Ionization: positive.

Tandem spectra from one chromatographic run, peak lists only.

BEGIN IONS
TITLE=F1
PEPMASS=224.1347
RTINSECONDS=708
91.0559 100
92.0600 15
93.0705 84
121.0631 34
121.0790 9
133.0654 9
148.9625 12
154.9582 9
163.0825 15
165.0522 89
166.0602 14
194.0205 10
206.1186 9
222.1116 11
END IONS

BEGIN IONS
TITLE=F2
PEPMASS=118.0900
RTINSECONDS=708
89.9336 62
90.9045 60
92.9977 70
103.0630 67
106.0149 78
106.1347 27
111.9739 70
112.9512 72
113.9736 72
114.0521 100
114.0913 17
115.0072 78
END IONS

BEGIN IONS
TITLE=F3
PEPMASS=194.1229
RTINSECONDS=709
103.0537 11
105.0674 12
105.0750 10
107.0500 47
122.0377 8
133.0610 20
134.0665 12
135.0443 100
136.0592 7
138.0714 11
138.9583 7
143.9761 6
146.9968 7
170.9679 7
END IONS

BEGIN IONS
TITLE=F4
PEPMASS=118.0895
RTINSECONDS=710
72.9416 6
73.9505 5
87.9343 5
98.0499 4
105.0368 6
108.0404 5
118.0862 100
END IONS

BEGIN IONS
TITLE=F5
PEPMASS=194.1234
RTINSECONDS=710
77.0361 4
105.0707 16
106.0732 7
107.0475 47
108.0516 5
118.0843 5
125.0031 5
133.0657 13
134.0880 5
135.0439 100
135.0683 5
136.0450 5
137.9622 4
155.9717 4
END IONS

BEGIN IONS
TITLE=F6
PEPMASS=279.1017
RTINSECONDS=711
136.9523 21
149.0248 73
153.9592 64
173.0477 19
176.9863 79
177.0019 24
178.9979 47
194.9967 26
196.0000 24
201.0492 47
219.0324 39
219.0544 100
225.0437 24
238.0048 18
END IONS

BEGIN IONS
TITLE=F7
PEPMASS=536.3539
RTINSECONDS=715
86.0965 4
124.9987 5
157.0710 3
184.0738 100
227.8518 3
328.8180 4
349.8467 3
364.0077 4
471.8474 5
518.3322 37
518.3705 5
519.3228 12
520.3223 5
536.3570 4
END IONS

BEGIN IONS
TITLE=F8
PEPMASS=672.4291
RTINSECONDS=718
143.0285 17
202.0990 10
426.9109 8
488.2625 14
596.3958 7
610.3854 7
610.4067 25
610.4477 7
611.3898 7
611.4147 11
611.4246 12
611.4321 9
628.4162 100
629.4125 36
END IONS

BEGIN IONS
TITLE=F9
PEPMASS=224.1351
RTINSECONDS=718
91.0523 50
93.0704 100
103.0570 20
111.9821 9
121.0640 69
122.0326 9
135.0423 11
149.0296 12
151.9724 12
159.9736 11
165.0543 77
166.0577 40
176.0004 9
177.9617 27
END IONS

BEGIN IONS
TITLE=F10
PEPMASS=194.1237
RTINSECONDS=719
79.0551 5
80.0546 5
91.0537 9
105.0707 20
107.0502 40
107.0625 10
108.0563 6
133.0651 26
135.0441 100
136.0439 10
136.0507 10
153.0547 5
176.0816 6
192.1423 10
END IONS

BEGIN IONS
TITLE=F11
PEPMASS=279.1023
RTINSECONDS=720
90.9016 21
95.0050 27
136.9534 36
149.0240 63
153.9545 38
176.9865 89
177.9779 36
178.9789 24
195.0003 30
195.9996 49
196.9876 24
197.0065 22
219.0556 100
237.0258 20
END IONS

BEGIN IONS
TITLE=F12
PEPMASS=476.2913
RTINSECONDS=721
95.0894 32
140.0667 29
275.8831 28
298.9766 29
302.1082 29
335.2519 100
335.2692 76
336.2436 30
336.2614 52
382.0396 30
384.8604 28
458.2684 53
462.1939 31
474.1977 47
END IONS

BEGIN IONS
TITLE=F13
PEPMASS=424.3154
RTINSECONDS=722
157.0614 48
160.0821 54
239.1492 63
243.0498 48
279.0450 49
296.0299 48
303.9842 51
319.8805 51
360.1084 48
388.2795 100
388.3669 48
395.0931 58
401.8101 78
403.1915 49
END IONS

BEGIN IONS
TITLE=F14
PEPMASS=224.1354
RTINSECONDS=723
77.0409 14
84.9604 14
91.0543 100
92.0630 23
93.0640 20
93.0712 76
94.0748 17
119.0501 20
121.0603 18
121.0675 29
132.9648 15
163.0385 18
165.0533 94
166.0692 23
END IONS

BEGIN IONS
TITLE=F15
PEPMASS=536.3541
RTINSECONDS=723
86.0958 5
104.1070 11
125.0012 8
184.0741 63
184.0990 6
185.0737 6
518.3250 100
518.3870 6
519.3270 20
520.3173 6
520.3356 3
END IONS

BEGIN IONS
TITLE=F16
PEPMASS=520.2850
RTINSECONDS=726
122.1037 23
147.1138 20
250.9332 38
255.9561 20
330.8236 23
335.2541 100
336.2575 31
336.2670 37
415.2150 31
418.1150 31
433.2449 21
441.8779 27
479.8094 31
503.2978 29
END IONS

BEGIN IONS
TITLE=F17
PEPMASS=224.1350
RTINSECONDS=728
79.0537 9
91.0523 22
91.0592 16
92.0574 8
93.0707 49
115.9581 5
119.0470 9
121.0665 33
134.9722 5
159.9688 7
163.0396 8
165.0547 100
166.0587 11
200.9766 8
END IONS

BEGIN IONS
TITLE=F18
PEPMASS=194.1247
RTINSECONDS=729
83.9300 7
105.0631 8
105.0655 14
105.0688 9
107.0507 55
118.0660 6
133.0669 15
134.0661 8
135.0450 100
149.9514 6
153.0168 6
172.9975 6
192.1402 7
194.1208 12
END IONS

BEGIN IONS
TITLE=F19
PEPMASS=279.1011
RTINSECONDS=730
121.0277 19
135.9454 23
136.9504 25
149.0215 100
149.9802 14
150.0245 13
154.0780 15
173.0511 17
176.9843 52
177.9789 15
194.9950 35
218.8634 12
219.0558 68
263.0879 12
END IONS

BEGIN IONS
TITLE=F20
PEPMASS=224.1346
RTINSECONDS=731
91.0536 32
91.0637 12
93.0700 64
103.0522 15
106.9453 7
114.9711 7
118.0394 7
120.0575 11
121.0662 30
123.9425 7
134.9580 7
165.0531 100
166.0537 12
177.9575 7
END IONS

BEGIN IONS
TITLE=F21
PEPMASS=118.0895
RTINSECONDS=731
85.0190 2
90.9498 5
92.9461 9
105.0368 9
114.0439 9
115.9630 12
118.0867 100
END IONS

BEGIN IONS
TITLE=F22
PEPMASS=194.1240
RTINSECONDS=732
77.0401 7
79.0550 20
80.9281 7
92.9136 6
93.9672 9
105.0703 18
107.0494 52
130.9408 6
133.0654 13
135.0436 100
135.0648 15
136.0468 15
168.9244 6
190.9855 6
END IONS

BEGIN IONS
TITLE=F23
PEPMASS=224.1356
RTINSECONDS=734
91.0554 64
92.0612 15
93.0699 57
121.0647 67
124.0755 9
135.9700 10
139.0341 8
163.0385 14
163.0553 8
163.9949 9
165.0524 100
166.0573 21
177.9524 23
182.9825 14
END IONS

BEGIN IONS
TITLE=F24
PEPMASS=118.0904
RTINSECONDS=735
76.9328 14
97.0083 9
100.0702 9
102.9497 6
105.0399 9
108.0389 11
111.9886 6
115.9416 3
118.0872 100
END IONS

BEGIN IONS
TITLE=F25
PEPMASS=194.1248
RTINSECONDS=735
102.9466 7
105.0728 33
107.0466 31
107.0535 19
107.0768 7
108.0532 13
130.9636 7
131.9517 8
133.0669 31
135.0444 100
136.0486 7
138.0665 7
149.0736 7
192.1372 12
END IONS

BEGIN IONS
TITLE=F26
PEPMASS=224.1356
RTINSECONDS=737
91.0544 48
92.0779 7
93.0697 72
103.0525 12
107.0562 7
121.0651 48
132.9630 6
135.0488 7
164.0655 7
164.9038 8
165.0542 100
166.0646 10
169.0379 6
187.9632 11
END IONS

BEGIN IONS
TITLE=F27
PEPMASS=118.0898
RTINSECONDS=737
71.0311 1
76.9327 6
78.9273 4
81.9351 7
87.0037 8
102.0554 6
102.9481 6
105.0375 15
113.1287 7
113.9508 5
113.9639 6
113.9802 4
114.9695 6
118.0882 100
END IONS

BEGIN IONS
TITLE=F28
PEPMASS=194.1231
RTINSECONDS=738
90.0687 7
100.9927 6
107.0503 48
133.0662 23
133.0831 7
135.0430 100
135.0772 8
136.0485 16
149.9721 8
163.0533 8
167.9767 7
168.9523 6
191.0024 6
192.1339 13
END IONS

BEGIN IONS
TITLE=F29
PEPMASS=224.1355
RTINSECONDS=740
79.0543 11
91.0563 73
92.0577 11
93.0696 62
96.0517 8
116.9824 9
121.0640 40
121.0808 9
122.0699 8
149.0254 13
165.0553 100
166.0581 21
196.9765 13
222.1111 24
END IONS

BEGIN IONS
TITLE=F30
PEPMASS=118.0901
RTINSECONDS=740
84.9075 28
93.9465 94
96.0097 100
113.9622 67
113.9737 56
114.9810 81
115.0040 89
END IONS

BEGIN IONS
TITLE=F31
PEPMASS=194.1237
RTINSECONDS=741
79.0547 8
90.0435 8
92.8985 7
105.0680 21
106.0701 8
107.0478 14
133.0636 17
134.0668 8
135.0428 100
135.0748 8
136.0468 16
146.9597 6
155.9794 6
192.1409 10
END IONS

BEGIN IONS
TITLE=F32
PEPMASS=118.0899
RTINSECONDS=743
90.9469 8
95.0104 7
105.0390 12
108.0437 6
114.1241 2
118.0874 100
END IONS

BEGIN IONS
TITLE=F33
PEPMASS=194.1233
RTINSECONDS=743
77.0388 8
105.0703 39
106.0741 15
107.0491 56
108.0564 9
133.0655 26
134.0706 15
135.0430 100
135.0719 10
136.0581 9
137.0253 8
191.9811 8
192.1426 16
194.1217 23
END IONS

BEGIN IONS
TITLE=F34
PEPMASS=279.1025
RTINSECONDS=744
111.0450 14
149.0230 100
153.9575 18
161.0997 16
171.0341 16
173.0487 35
176.9822 25
176.9981 35
177.9781 16
177.9920 14
201.0481 13
219.0603 81
255.9014 13
275.0143 12
END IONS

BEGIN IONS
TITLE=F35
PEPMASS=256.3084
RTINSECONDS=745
95.0884 28
113.9704 18
144.1751 100
144.1911 17
165.1378 18
174.9836 62
182.1024 19
186.9893 18
187.0625 17
191.1527 17
203.1712 16
210.9261 50
226.1843 26
251.9555 17
END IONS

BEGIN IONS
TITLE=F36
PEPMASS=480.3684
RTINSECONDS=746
115.0335 36
171.1101 41
206.1002 65
228.8952 40
274.2025 36
282.9481 61
287.8903 40
310.8446 40
332.8167 37
367.9888 41
412.8655 49
440.7220 39
462.3390 100
476.3137 41
END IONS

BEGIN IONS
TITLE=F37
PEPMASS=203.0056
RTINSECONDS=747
85.9631 28
116.9721 40
128.9828 33
132.9657 61
133.9745 100
133.9941 50
138.9931 35
139.0071 29
150.9908 45
151.9867 45
162.0287 32
165.9927 29
181.0408 33
181.0586 29
END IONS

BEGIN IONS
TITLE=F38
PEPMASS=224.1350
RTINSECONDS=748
90.0498 17
91.0553 78
93.0693 100
103.0560 10
121.0660 44
121.0760 16
131.0460 8
149.0230 57
155.9762 12
164.9608 9
165.0550 92
165.0721 14
175.1405 8
177.9579 9
END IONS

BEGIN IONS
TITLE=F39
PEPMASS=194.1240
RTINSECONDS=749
89.0359 8
97.0064 16
105.0709 21
107.0504 12
111.9335 8
118.9460 8
119.0094 8
133.0670 16
134.0686 8
135.0438 100
135.0693 14
136.0540 8
168.9464 7
192.1424 9
END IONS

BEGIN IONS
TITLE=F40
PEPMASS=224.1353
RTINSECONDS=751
79.0579 8
91.0543 78
92.0559 19
93.0692 71
120.0507 16
121.0665 37
122.0692 23
145.0085 10
145.1025 8
149.0191 15
150.0265 8
165.0551 100
194.0228 9
216.9653 8
END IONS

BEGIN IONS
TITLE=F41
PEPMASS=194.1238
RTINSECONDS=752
83.0865 6
105.0705 22
107.0491 23
107.0578 16
109.0261 10
133.0652 16
135.0434 100
135.0666 9
136.0480 7
137.0230 9
146.9839 9
149.9590 5
165.0181 14
192.1806 5
END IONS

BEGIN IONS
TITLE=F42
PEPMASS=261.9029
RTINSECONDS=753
116.0636 23
118.0910 24
118.9443 24
135.9951 23
144.9863 42
177.0092 24
177.9595 100
179.0047 27
215.0136 35
220.9666 30
226.8963 32
237.9116 39
246.0841 52
253.9055 24
END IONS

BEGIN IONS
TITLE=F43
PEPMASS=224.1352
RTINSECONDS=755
84.9593 19
91.0543 89
93.0705 100
102.9683 12
103.0600 13
116.9728 28
119.0515 18
121.0671 54
139.9889 14
153.9784 13
165.0542 73
166.0594 18
171.9662 11
175.0129 12
END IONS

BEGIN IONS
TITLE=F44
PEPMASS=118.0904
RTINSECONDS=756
78.9599 1
90.9469 5
114.0489 7
118.0872 100
END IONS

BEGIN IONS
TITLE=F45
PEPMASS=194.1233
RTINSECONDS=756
77.0361 8
95.0522 4
105.0674 7
105.0763 14
107.0493 28
132.9931 5
133.0665 27
134.9616 5
135.0437 100
136.0484 8
136.0629 5
162.0658 5
172.9775 5
192.1368 10
END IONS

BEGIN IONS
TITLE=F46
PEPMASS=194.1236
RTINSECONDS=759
81.0328 7
100.9711 8
105.0697 18
106.0710 12
107.0502 42
117.9347 14
133.0639 21
134.0698 18
135.0440 100
135.1555 7
136.0508 13
140.9523 7
165.0690 8
167.9708 8
END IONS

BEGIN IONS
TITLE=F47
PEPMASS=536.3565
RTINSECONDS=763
104.1054 11
106.0370 11
140.0831 11
179.1460 11
184.0758 100
222.1066 15
291.1384 12
409.3360 14
415.0754 11
478.8287 14
485.8527 11
514.7605 17
519.3348 11
534.3004 12
END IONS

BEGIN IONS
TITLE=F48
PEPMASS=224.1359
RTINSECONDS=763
79.0517 13
91.0531 40
92.0613 12
93.0704 57
94.0652 11
118.0389 12
119.0487 13
120.0556 10
121.0651 60
121.0842 10
132.9507 11
135.9684 11
165.0556 100
177.9565 11
END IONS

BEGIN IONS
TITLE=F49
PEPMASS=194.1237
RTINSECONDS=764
77.0335 8
103.0527 26
105.0700 43
107.0514 82
133.0660 20
133.0788 23
134.0712 13
135.0439 100
135.0648 12
136.0433 13
146.9616 9
166.9863 10
173.9432 9
176.0594 9
END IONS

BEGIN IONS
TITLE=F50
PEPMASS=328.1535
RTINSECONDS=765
98.9843 100
99.9898 72
105.0714 53
116.9973 50
178.0753 69
185.0434 51
210.0938 57
211.0134 60
262.9788 53
263.8970 78
279.9051 75
282.9032 62
284.8863 78
298.8575 59
END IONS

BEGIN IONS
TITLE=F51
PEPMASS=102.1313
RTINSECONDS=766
70.4466 22
102.1281 100
END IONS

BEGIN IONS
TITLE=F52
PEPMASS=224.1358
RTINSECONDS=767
91.0556 42
91.0661 16
92.0497 35
93.0594 21
93.0702 55
94.0697 16
116.9728 14
119.0486 40
120.0421 33
121.0534 41
121.0658 84
155.9759 15
165.0542 100
166.0553 23
END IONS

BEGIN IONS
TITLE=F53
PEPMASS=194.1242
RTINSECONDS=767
89.0597 11
103.0538 5
105.0732 9
107.0480 42
132.9684 6
133.0648 11
133.9321 6
134.0668 6
135.0447 100
135.0693 8
136.0476 16
165.0199 11
176.0432 5
192.1445 6
END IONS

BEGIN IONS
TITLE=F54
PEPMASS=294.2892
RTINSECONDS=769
91.0521 25
133.9755 100
185.0747 20
197.0088 20
214.0708 22
223.0918 30
246.1576 25
246.9821 21
248.0273 25
249.8845 35
249.9584 23
252.9254 34
276.8758 21
286.8835 24
END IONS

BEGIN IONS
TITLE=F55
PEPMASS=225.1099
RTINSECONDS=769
91.0534 64
92.0507 35
92.0664 11
93.0561 17
93.0697 58
94.0656 18
119.0501 27
119.0597 19
120.0442 23
121.0562 48
121.0653 66
148.9612 11
165.0556 100
166.0553 13
END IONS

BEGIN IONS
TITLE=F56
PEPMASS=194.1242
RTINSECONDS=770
89.0381 15
103.0585 9
105.0710 27
107.0494 95
118.0345 9
130.9146 10
133.0630 32
133.0751 20
135.0437 100
135.0587 23
136.0463 43
140.9524 15
150.9899 9
172.9715 10
END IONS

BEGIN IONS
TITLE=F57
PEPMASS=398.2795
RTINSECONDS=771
140.0097 6
199.8712 5
227.9053 6
265.2502 8
266.2634 5
282.2794 19
300.2905 100
300.3177 6
300.3332 7
301.2899 18
335.8117 6
351.8364 7
372.8620 5
398.2748 26
END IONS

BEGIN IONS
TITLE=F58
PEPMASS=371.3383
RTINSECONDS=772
268.2639 100
268.2845 12
268.3049 3
269.2683 16
END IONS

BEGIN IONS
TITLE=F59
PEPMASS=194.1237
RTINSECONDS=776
90.0470 7
91.0554 13
105.0695 16
106.0757 12
107.0474 50
107.0711 12
109.0290 20
110.0932 7
133.0640 25
135.0450 100
137.0253 8
165.0163 48
165.0207 42
192.1413 9
END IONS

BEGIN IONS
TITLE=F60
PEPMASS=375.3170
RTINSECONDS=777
105.0541 28
194.9451 28
195.1161 40
221.1294 46
250.1645 34
251.1821 35
258.9727 47
260.9150 29
261.0659 29
276.8928 39
294.9199 40
310.8478 41
329.8492 36
375.3156 100
END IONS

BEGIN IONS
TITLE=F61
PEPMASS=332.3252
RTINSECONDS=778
84.9598 25
147.1195 22
192.9108 29
199.8750 25
210.9188 29
219.8743 39
224.8809 26
226.9033 22
236.8791 22
244.8935 32
249.9068 30
251.9483 32
286.8828 100
287.8878 29
END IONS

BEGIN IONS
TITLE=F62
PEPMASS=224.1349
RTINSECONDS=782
79.0539 18
91.0529 47
93.0706 21
96.9390 9
103.0538 9
116.9713 9
121.0661 49
122.0852 7
132.9596 11
148.9727 8
165.0539 100
165.0656 20
177.9495 8
200.9821 8
END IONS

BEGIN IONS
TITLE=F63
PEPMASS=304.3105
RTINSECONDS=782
84.9598 11
91.0543 68
93.0451 12
113.0609 86
162.0639 12
193.0127 15
209.8856 16
212.2405 100
220.8997 14
226.8805 14
238.9123 18
252.9090 17
265.9662 12
286.2168 14
END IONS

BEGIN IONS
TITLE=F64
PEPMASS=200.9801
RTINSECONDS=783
84.9602 66
116.9858 21
118.9894 21
131.9975 23
132.9609 100
133.0004 39
133.9871 27
148.9634 30
160.9763 22
166.9843 27
171.0621 27
171.9643 24
174.0220 28
197.0088 22
END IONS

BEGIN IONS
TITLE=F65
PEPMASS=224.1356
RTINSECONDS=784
91.0536 100
93.0692 34
102.0471 22
116.9685 17
121.0641 61
132.9659 23
135.0471 14
148.9597 12
155.9740 28
163.0397 15
165.0561 84
165.0683 14
166.0576 20
177.9609 14
END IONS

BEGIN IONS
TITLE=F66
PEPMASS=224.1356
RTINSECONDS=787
77.0355 9
91.0539 54
93.0708 33
102.0462 6
116.9710 9
119.0495 16
120.0550 14
121.0664 22
132.9606 7
148.9634 8
161.9674 8
165.0534 100
177.9576 10
178.1272 5
END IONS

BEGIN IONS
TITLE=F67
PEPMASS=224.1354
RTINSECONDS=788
77.0375 6
91.0527 43
92.0584 11
93.0693 21
119.0484 19
121.0589 11
121.0670 20
122.0686 9
149.0288 6
156.9753 7
161.9709 15
165.0542 100
166.0855 7
180.9784 6
END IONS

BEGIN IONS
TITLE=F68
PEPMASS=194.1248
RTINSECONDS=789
95.0439 9
102.9451 7
103.0531 15
105.0705 28
107.0486 65
121.0294 12
133.0662 44
134.0739 15
135.0433 100
136.0467 24
166.9863 7
167.0912 8
170.9460 7
188.9580 8
END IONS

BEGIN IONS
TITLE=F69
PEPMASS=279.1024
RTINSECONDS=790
91.0565 11
147.0362 14
148.9876 17
149.0224 20
169.0798 13
173.0454 16
176.9833 17
201.0457 28
210.9223 14
219.0567 100
219.0824 12
219.0986 15
220.0928 11
236.9718 17
END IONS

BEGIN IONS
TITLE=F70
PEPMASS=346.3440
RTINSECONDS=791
118.0843 10
121.1036 9
167.0691 8
168.1439 6
252.9959 6
280.3022 13
298.3150 22
310.3110 95
311.3154 19
311.3345 6
320.9467 6
328.3227 100
328.3657 14
329.3253 33
END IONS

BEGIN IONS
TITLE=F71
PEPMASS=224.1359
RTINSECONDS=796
77.0382 11
78.0464 11
91.0562 76
93.0687 57
103.0520 19
107.0519 14
119.0496 13
121.0617 27
132.9662 20
155.9782 15
161.9732 12
165.0538 100
166.0638 13
177.9548 19
END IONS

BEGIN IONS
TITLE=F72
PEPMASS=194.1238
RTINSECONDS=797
93.0303 7
95.0477 6
105.0693 16
107.0498 57
118.0512 5
133.0626 24
133.0744 7
135.0443 100
135.0560 15
136.0468 25
141.9464 6
149.9722 14
151.0389 7
192.1373 10
END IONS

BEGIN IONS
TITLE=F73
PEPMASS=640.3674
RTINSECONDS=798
122.0600 15
152.0725 17
188.0934 100
206.1130 12
220.0355 12
337.2757 71
338.2818 14
556.3062 40
586.3083 20
604.3322 14
605.3170 19
605.3362 16
622.3341 37
623.3557 13
END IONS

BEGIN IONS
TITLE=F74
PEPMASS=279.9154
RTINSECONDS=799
113.0572 13
149.0266 60
150.0275 20
150.0453 12
150.9787 12
171.1983 13
173.0501 36
173.0621 12
201.0446 21
214.9261 17
218.0649 12
219.0558 100
220.9726 21
256.8878 34
END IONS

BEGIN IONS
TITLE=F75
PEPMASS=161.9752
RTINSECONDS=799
97.9469 17
98.9844 5
101.9503 16
104.0492 15
108.9510 15
116.9758 16
117.9572 32
118.9690 26
119.0011 13
127.9661 12
132.9659 31
142.0668 12
148.9629 100
151.9772 13
END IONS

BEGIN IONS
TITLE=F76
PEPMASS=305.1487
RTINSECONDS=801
81.0329 6
109.0279 10
137.0229 7
165.0192 15
193.0139 100
194.0172 10
211.0239 36
212.0322 4
234.0388 3
253.0731 3
305.1505 3
END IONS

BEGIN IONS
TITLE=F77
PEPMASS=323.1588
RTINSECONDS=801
81.0332 6
107.0132 3
109.0284 12
137.0235 12
165.0179 28
193.0133 100
193.0425 4
194.0183 10
211.0242 25
212.0288 3
234.0410 5
305.1388 61
306.1430 14
END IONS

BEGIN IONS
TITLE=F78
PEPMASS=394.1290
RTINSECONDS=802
118.0846 83
140.9830 77
149.0120 69
155.0116 64
211.1485 100
212.9696 78
237.1664 52
269.1909 68
283.0146 53
309.0310 55
347.8470 66
347.8969 62
348.8438 70
371.1068 54
END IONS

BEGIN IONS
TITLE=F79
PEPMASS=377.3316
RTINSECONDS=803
111.0107 53
118.9811 56
136.1255 58
148.1294 61
183.9934 63
258.9804 98
268.0650 60
276.9727 100
288.9200 56
307.0495 73
309.0257 55
326.9725 55
333.8678 55
363.0488 55
END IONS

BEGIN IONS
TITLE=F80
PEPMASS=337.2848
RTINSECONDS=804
137.0250 56
165.0190 72
176.9910 23
193.0135 73
211.0179 27
221.8827 34
236.8705 24
244.9079 28
288.8779 49
292.8654 30
305.1372 80
308.8900 30
310.8421 25
323.1498 100
END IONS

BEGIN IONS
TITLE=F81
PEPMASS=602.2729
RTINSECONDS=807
86.0982 21
102.0909 36
208.9282 28
262.9370 39
268.0053 100
268.0261 21
269.0110 32
285.1968 20
322.0183 90
556.1898 27
584.2463 75
585.2495 55
586.2206 23
586.2592 26
END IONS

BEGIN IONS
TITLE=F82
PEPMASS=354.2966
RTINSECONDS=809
87.0439 9
101.0947 8
103.0755 100
107.0713 3
119.0719 9
163.1345 12
175.1329 16
175.1496 3
261.2213 9
END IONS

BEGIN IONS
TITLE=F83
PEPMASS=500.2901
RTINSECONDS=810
95.0858 9
185.9842 4
195.0056 7
263.2396 5
303.8311 5
337.2609 5
337.2856 6
395.0581 4
439.2231 18
440.2163 5
457.2359 100
457.2847 7
458.2155 11
458.2448 10
END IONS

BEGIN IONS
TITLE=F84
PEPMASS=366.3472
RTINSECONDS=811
79.0539 4
81.0704 6
95.0851 10
107.0642 4
109.0988 7
129.9636 4
156.0790 4
260.9631 6
305.9575 4
307.2634 100
307.3003 8
308.2713 18
309.2706 5
342.8854 7
END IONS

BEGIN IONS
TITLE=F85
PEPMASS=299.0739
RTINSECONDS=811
207.1774 32
210.9187 67
225.8968 34
227.0241 100
228.8989 45
233.8933 69
234.2672 33
239.1637 33
251.9123 80
251.9231 45
253.9150 51
267.0013 79
268.9923 34
283.0342 45
END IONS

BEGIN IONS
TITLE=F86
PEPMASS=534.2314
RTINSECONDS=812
171.0313 11
183.0333 10
184.0694 16
228.9386 20
231.0215 12
246.9515 13
472.1668 13
473.1588 100
473.1930 9
474.1693 21
475.1540 18
475.1863 8
476.1650 8
489.1754 11
END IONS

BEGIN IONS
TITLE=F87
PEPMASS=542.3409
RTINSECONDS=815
86.0938 12
95.0829 9
104.1075 96
146.9820 10
184.0756 6
213.9814 5
337.2759 6
338.2718 13
338.2812 10
448.8080 7
483.2512 100
483.3003 5
484.2603 23
509.7756 8
END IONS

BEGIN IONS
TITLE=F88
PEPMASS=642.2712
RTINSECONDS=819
104.1039 90
184.0716 100
195.0007 68
224.1218 59
233.0645 59
258.1137 64
263.9331 60
288.9708 60
416.7411 83
481.2231 75
502.3359 68
531.7807 65
619.8322 67
640.3625 76
END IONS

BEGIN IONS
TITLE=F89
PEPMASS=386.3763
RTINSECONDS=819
81.0673 29
91.0404 30
208.9129 28
236.9318 28
267.8996 31
272.1710 36
282.2792 39
283.0590 29
300.2888 100
301.2932 48
313.8349 30
326.0763 33
345.8345 40
346.8326 50
END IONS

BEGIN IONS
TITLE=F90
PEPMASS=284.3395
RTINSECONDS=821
148.9630 42
228.8939 28
229.8890 24
233.9018 71
238.8784 41
246.9208 33
251.9090 74
252.9061 37
256.8905 100
258.8857 25
261.8962 71
262.8928 26
269.9172 33
279.9075 53
END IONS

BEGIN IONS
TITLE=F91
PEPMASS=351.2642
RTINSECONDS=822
103.0771 100
118.9761 25
133.9712 21
184.0454 23
218.8818 23
220.0509 21
221.1479 23
225.8846 37
258.8594 28
284.8842 35
286.8802 41
286.8909 53
290.9230 37
329.8605 22
END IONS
